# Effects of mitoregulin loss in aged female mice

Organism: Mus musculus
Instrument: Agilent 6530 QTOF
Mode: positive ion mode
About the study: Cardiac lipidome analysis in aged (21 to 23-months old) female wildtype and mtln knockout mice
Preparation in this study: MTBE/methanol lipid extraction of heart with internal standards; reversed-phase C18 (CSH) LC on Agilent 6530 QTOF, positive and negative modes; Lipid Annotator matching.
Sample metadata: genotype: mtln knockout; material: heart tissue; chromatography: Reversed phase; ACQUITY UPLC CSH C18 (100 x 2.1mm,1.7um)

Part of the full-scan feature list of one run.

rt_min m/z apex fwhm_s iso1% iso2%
9.60 773.607 2.5e3 4 - -
9.60 666.681 2.2e3 18 - -
9.61 688.589 1.2e4 6 51 -
9.61 693.546 1.1e4 6 52 16
9.61 709.523 3.1e3 9 54 -
9.62 1238.051 1.4e4 5 87 39
9.62 552.571 2.0e3 6 51 -
9.63 1288.064 9.1e3 6 89 46
9.64 711.518 2.1e3 7 49 -
9.64 603.538 2.0e3 9 52 -
9.65 708.652 5.0e3 9 49 19
9.65 748.586 3.7e3 7 46 -
9.65 666.605 3.5e3 11 - -
9.65 758.588 3.5e3 7 - -
9.65 621.547 2.5e3 6 - -
9.65 719.577 2.2e3 8 - -
9.67 659.502 2.3e4 12 43 18
9.67 1264.065 2.2e4 6 82 36
9.67 868.679 3.3e3 12 57 25
9.67 722.664 2.1e3 7 55 -
9.68 774.605 4.7e3 9 52 -
9.68 837.664 2.3e3 7 - -
9.69 810.630 5.1e3 4 - -
9.70 1237.102 1.4e4 6 93 -
9.70 1211.126 3.3e3 4 - -
9.71 576.572 7.1e3 8 49 29
9.71 832.658 5.5e3 5 54 -
9.71 817.689 3.0e3 5 - -
9.71 600.588 2.8e3 6 43 -
9.71 1210.135 2.7e3 4 - -
9.71 633.526 2.3e3 5 - -
9.71 838.663 1.9e3 9 - -
9.73 681.688 1.8e4 7 54 14
9.73 695.703 1.1e4 7 54 16
9.73 632.537 4.7e3 6 - -
9.74 853.481 9.8e3 6 57 20
9.74 807.621 6.6e3 4 - -
9.74 667.671 5.9e3 7 - -
9.74 566.552 5.8e3 6 43 12
9.74 397.201 3.5e3 6 31 -
9.74 811.650 3.4e3 6 - -
9.75 789.681 1.4e4 9 - -
9.75 784.663 7.9e3 6 51 -
9.75 653.656 5.8e3 6 45 13
9.75 263.128 2.4e3 7 - -
9.76 411.399 2.2e3 4 - -
9.77 391.285 3.8e3 60 - -
9.77 502.320 2.4e3 24 40 -
9.77 779.597 2.3e3 16 - -
9.77 880.712 1.9e3 20 73 33
9.79 529.461 7.0e3 6 46 12
9.79 810.607 5.6e3 15 - -
9.79 809.629 2.4e3 12 - -
9.79 733.476 2.4e3 9 - -
9.79 902.699 2.4e3 9 74 67
9.80 733.718 1.7e4 5 49 15
9.80 134.117 1.3e4 290 - -
9.80 747.733 1.0e4 6 51 14
9.80 827.699 9.9e3 8 53 19
9.80 1290.135 4.9e3 4 48 -
9.80 628.601 3.8e3 5 55 28
9.80 670.591 3.7e3 5 - -
9.80 782.575 3.4e3 20 - -
9.81 668.595 2.6e4 7 - -
9.81 684.569 4.7e3 7 - -
9.81 693.686 2.8e3 9 46 -
9.81 866.698 2.5e3 16 63 -
9.81 734.565 2.1e3 11 - -
9.81 849.676 2.0e3 7 - -
9.82 707.702 1.9e4 6 51 15
9.82 1052.763 1.2e4 6 69 57
9.82 721.717 1.1e4 6 50 14
9.82 835.611 9.1e3 60 48 -
9.82 1263.136 7.0e3 4 - -
9.82 1288.180 4.9e3 5 - -
9.82 808.586 3.7e3 6 - -
9.82 758.573 2.5e3 16 - -
9.82 719.701 2.5e3 6 - -
9.82 626.606 2.0e3 9 - -
9.83 526.886 1.3e4 6 69 -
9.83 602.584 6.4e3 7 48 -
9.83 658.553 6.3e3 8 - -
9.83 807.682 5.0e3 6 - -
9.83 833.701 4.3e3 5 - -
9.83 830.652 4.0e3 9 63 -
9.83 876.681 2.2e3 8 59 -
9.83 828.556 2.0e3 11 60 -
9.83 805.663 1.9e3 8 - -
9.84 891.653 5.4e3 6 59 24
9.84 1262.166 4.6e3 6 - -
9.84 824.172 3.0e3 5 - -
9.84 1443.253 2.2e3 4 125 74
9.84 973.564 2.0e3 9 57 -
9.86 839.642 5.1e3 6 54 22
9.86 909.690 2.2e3 9 59 -
9.86 908.642 2.0e3 8 - -
9.87 746.608 1.3e4 6 55 16
9.87 732.471 4.5e3 11 - -
9.89 767.538 6.5e3 6 59 -
9.96 669.546 1.2e4 4 53 14
